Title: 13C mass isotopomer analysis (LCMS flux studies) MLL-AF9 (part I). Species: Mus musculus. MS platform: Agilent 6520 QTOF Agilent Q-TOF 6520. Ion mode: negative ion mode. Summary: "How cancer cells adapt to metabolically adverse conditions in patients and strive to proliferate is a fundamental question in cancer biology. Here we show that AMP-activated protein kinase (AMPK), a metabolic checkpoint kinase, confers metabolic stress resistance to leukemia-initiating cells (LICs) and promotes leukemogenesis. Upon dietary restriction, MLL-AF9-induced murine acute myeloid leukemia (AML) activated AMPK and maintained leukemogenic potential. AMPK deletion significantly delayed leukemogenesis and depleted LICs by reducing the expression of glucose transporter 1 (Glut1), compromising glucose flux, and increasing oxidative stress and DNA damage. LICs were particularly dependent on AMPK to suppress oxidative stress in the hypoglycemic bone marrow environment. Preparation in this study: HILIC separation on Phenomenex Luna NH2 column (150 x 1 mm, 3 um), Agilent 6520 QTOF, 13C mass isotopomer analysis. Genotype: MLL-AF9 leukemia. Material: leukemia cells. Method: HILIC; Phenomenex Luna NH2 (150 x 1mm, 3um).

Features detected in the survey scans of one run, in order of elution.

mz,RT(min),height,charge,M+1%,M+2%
466.154,0.12,2.0e3,-,-,-
288.067,0.17,1.2e3,-,-,-
136.890,0.18,5.7e3,-,-,-
194.904,0.18,3.2e3,-,-,-
135.892,0.18,1.7e3,-,-,-
325.181,0.27,1.2e3,-,-,-
211.075,0.27,1.2e3,-,-,-
466.147,0.30,2.3e3,-,-,-
332.090,0.30,1.2e3,-,-,-
290.062,0.32,1.4e3,-,-,-
195.031,0.32,1.3e3,-,-,-
328.032,0.38,1.3e3,-,-,-
227.200,0.40,1.8e3,-,-,-
176.045,0.42,1.7e3,-,-,-
705.994,0.43,5.0e3,-,-,-
896.018,0.43,3.9e3,-,-,-
359.118,0.53,1.3e3,-,-,-
389.120,0.53,1.3e3,-,-,-
249.974,0.57,1.3e3,-,-,-
336.895,0.60,1.2e3,-,-,-
705.993,0.62,4.2e3,-,-,-
896.013,0.62,3.5e3,-,-,-
855.975,0.62,1.2e3,-,-,-
443.233,0.63,2.7e3,-,-,-
401.038,0.63,1.7e3,-,-,-
199.169,0.63,1.5e3,-,-,-
466.146,0.67,2.4e3,-,-,-
136.935,0.67,1.6e3,-,-,-
400.046,0.67,1.3e3,-,-,-
311.910,0.72,1.5e3,-,-,-
331.099,0.75,2.0e3,-,-,-
271.155,0.77,3.2e3,-,-,-
705.993,0.80,4.6e3,-,-,-
639.214,0.80,1.4e3,-,-,-
855.980,0.80,1.4e3,-,-,-
314.904,0.82,2.3e3,1,19,-
465.149,0.85,5.6e3,-,-,-
523.112,0.85,1.5e3,-,-,-
400.051,0.87,1.5e3,-,-,-
316.062,0.87,1.4e3,-,-,-
